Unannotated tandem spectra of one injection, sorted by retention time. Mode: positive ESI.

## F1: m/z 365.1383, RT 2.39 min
++++ (above 60% of base peak): m/z 365.1408
+++ (25-60%): m/z 363.1633
++ (5-25%): m/z 95.0877	105.0366	157.1426	164.0763	173.0847	205.0809	213.0318	229.0752	253.1089	267.0260	268.0682	275.1011	284.1203	333.6643	347.1645	349.1586

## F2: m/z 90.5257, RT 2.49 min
++++ (above 60% of base peak): m/z 79.0167	88.0242
+++ (25-60%): m/z 90.5237
++ (5-25%): m/z 80.6540

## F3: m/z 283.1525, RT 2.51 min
++++ (above 60% of base peak): m/z 283.1522
++ (5-25%): m/z 99.0452	116.0751	153.1235	177.1626	179.0359	180.0455	183.0835	185.1094	195.0477	205.0921	225.1113	229.1207	247.1320	249.1452	249.1703	265.1427	266.1137

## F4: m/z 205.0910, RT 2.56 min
++++ (above 60% of base peak): m/z 205.0909
+++ (25-60%): m/z 183.0791
++ (5-25%): m/z 107.0874	123.0802	128.0518	141.1285	149.0926	151.0029	160.0822	162.0640	163.0389	169.1239	171.0713	172.0895	175.0836	187.0957	193.0924	198.0526

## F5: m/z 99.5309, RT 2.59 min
++++ (above 60% of base peak): m/z 97.0288

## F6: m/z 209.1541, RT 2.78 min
++++ (above 60% of base peak): m/z 99.0417	133.1013	149.0606	197.0934
+++ (25-60%): m/z 105.0356	109.1041	111.0478	119.0870	120.0675	139.0483	147.1142	151.1108	153.0887	165.1503	188.0912	191.0713	191.1503	192.0909

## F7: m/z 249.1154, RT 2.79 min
++++ (above 60% of base peak): m/z 249.1149
++ (5-25%): m/z 149.0524	158.0747	163.0568	169.0511	179.0786	185.0852	187.0723	189.0866	203.0644	204.0750	205.1265	213.1129	219.1223	223.0927	227.1069	231.1009	231.1198

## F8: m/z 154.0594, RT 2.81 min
++++ (above 60% of base peak): m/z 154.0598
+++ (25-60%): m/z 127.0363
++ (5-25%): m/z 79.0534	93.0687	95.0490	107.0877	109.0996	119.0534	121.0455	122.9781	125.0603	126.0462	128.0429	129.0393	130.0145	137.0976	141.0483	142.0559

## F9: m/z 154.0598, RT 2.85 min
++++ (above 60% of base peak): m/z 154.0600
+++ (25-60%): m/z 127.0339
++ (5-25%): m/z 81.0725	93.0676	94.9230	95.0500	107.0842	107.1027	111.0799	121.0456	124.9904	131.0549	140.0018	140.0371	141.0519	143.0007	143.0506	151.0360

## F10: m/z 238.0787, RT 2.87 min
++++ (above 60% of base peak): m/z 120.0808	192.1022	238.0774
+++ (25-60%): m/z 155.0710	166.0955	187.0732	193.1055	219.1080	221.1180
++ (5-25%): m/z 123.1214	149.0660	158.0387	167.0681	169.0446	205.0525	216.0956	220.0970	230.0957

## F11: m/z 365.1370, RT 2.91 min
++++ (above 60% of base peak): m/z 365.1363
+++ (25-60%): m/z 188.0725	207.0995	349.1779
++ (5-25%): m/z 98.0594	139.0479	147.0831	151.0372	166.0879	207.1373	211.1354	227.0777	239.0661	252.1168	265.1581	280.1484	285.1267	304.1348

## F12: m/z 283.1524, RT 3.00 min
++++ (above 60% of base peak): m/z 265.1433	267.1561
+++ (25-60%): m/z 109.1037	139.0510	147.0858	157.1252	165.0933	181.0511	183.1040	190.0983	204.0600	225.1200	249.1412	253.0846	254.1222	261.1330	267.1229	281.1377

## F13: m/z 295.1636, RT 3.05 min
++++ (above 60% of base peak): m/z 295.1624
+++ (25-60%): m/z 139.0523
++ (5-25%): m/z 89.0600	99.0680	113.1021	119.0848	133.0901	145.1029	155.0971	161.1026	181.1251	233.1699	237.0292	251.1107	255.1509	264.1504	266.1496	283.1158

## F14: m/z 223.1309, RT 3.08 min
++++ (above 60% of base peak): m/z 223.1304
++ (5-25%): m/z 105.0335	109.0642	135.0750	137.0574	142.0595	143.1060	160.0733	163.1098	171.0894	190.0291	194.0743	200.0637	202.0823	205.1168	207.1388	210.0993	213.1129

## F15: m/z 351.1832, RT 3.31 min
++++ (above 60% of base peak): m/z 351.1873
+++ (25-60%): m/z 333.1805
++ (5-25%): m/z 81.0725	96.0674	105.0326	121.0439	160.0798	169.0554	201.1170	257.0974	287.1884	301.0754	304.1848	305.1512	315.1727	321.1578	349.1669	349.2007

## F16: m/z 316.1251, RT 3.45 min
++++ (above 60% of base peak): m/z 149.0606	230.0701
++ (5-25%): m/z 105.0344	109.0987	133.0871	150.0650	151.1145	155.1122	160.9908	161.0977	197.0105	199.0769	211.0728	229.0787	267.0540	279.1398	285.0623	297.1527

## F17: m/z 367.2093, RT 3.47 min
++++ (above 60% of base peak): m/z 367.2096
++ (5-25%): m/z 165.0924	178.9988	195.0983	197.0774	207.1017	247.0885	251.1268	263.1000	267.0555	276.2202	309.1688	348.2231	349.1988	351.1469	351.1884	365.1359	365.1913

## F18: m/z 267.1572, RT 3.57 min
++++ (above 60% of base peak): m/z 267.1562
++ (5-25%): m/z 107.0861	110.0756	113.0216	138.0582	145.0992	163.1124	167.1031	178.0657	183.1077	187.0267	195.0680	203.0953	215.1447	227.0365	234.1043	235.0679	249.1489

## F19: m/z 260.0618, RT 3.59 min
++++ (above 60% of base peak): m/z 169.0420
+++ (25-60%): m/z 92.0268
++ (5-25%): m/z 137.0673	153.1064	170.0462	171.0385	174.0565	177.1045	183.1362	186.1090	203.0684	213.2018	219.0576	225.1154	238.0501	239.0936	243.1239	260.0631

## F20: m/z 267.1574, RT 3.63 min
++++ (above 60% of base peak): m/z 267.1579
++ (5-25%): m/z 107.0852	121.0651	121.1001	139.0858	153.0670	166.0662	170.0647	179.0838	183.0972	197.1256	207.1359	217.0932	249.1475	249.1761	251.1295	251.1591	257.1100

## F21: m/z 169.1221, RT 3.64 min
++++ (above 60% of base peak): m/z 81.0688	93.0955	123.1162	125.0948	133.1011	169.1195
+++ (25-60%): m/z 101.0148	105.0325	105.0692	117.8988	138.9733	145.0645	145.9951	147.0637	153.1015	154.9719	157.0703	159.1026

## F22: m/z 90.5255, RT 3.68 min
++++ (above 60% of base peak): m/z 79.0183
+++ (25-60%): m/z 75.0105	88.0233
++ (5-25%): m/z 88.0030

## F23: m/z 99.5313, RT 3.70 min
++++ (above 60% of base peak): m/z 97.0285
+++ (25-60%): m/z 82.0169	88.0216	97.0090

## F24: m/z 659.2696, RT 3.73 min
++++ (above 60% of base peak): m/z 181.0498
+++ (25-60%): m/z 182.0528	343.1020
++ (5-25%): m/z 95.0490	107.0496	145.0562	177.1151	187.1156	199.0599	249.0514	267.1594	281.1538	317.1790	325.0909	346.1738	349.1982	449.2330	657.3316

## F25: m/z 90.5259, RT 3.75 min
++++ (above 60% of base peak): m/z 79.0187	87.6527	88.0224
+++ (25-60%): m/z 80.4311
++ (5-25%): m/z 88.4138

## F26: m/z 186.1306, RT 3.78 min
++++ (above 60% of base peak): m/z 105.0342	127.0968	145.1060	163.1145	186.1274
+++ (25-60%): m/z 85.0294	107.0884	139.9666	141.0908	143.0482	148.0613	151.1088	165.0946	167.1049	169.1577	174.0776	181.1252	183.0920

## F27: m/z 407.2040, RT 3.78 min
++++ (above 60% of base peak): m/z 407.2064
++ (5-25%): m/z 116.0731	129.0890	155.1007	226.0573	233.0760	239.1092	244.1280	251.1286	252.1290	257.0911	267.1009	291.1553	293.1338	302.0940	333.2143	405.1861	405.2240

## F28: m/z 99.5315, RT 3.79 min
++++ (above 60% of base peak): m/z 76.9149	83.0138	88.0216	97.0305
+++ (25-60%): m/z 90.9499

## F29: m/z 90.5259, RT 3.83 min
++++ (above 60% of base peak): m/z 88.0216
+++ (25-60%): m/z 78.8749	79.0166	89.0206

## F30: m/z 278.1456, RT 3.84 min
++++ (above 60% of base peak): m/z 137.0963	155.1069	201.0955	229.0731	231.0596	247.0836
+++ (25-60%): m/z 121.0418	153.0907	157.0431	159.0853	181.0727	187.0787	193.1064	204.0715	248.1165	258.1059	266.0395	278.1476

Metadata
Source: Homo sapiens
Acquired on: maXis (Bruker Daltonics maXis series)
Preparation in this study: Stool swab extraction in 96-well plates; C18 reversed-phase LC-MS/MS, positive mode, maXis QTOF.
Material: human stool
Data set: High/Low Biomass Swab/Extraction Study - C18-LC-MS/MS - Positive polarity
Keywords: HighBiomass, LowBiomass
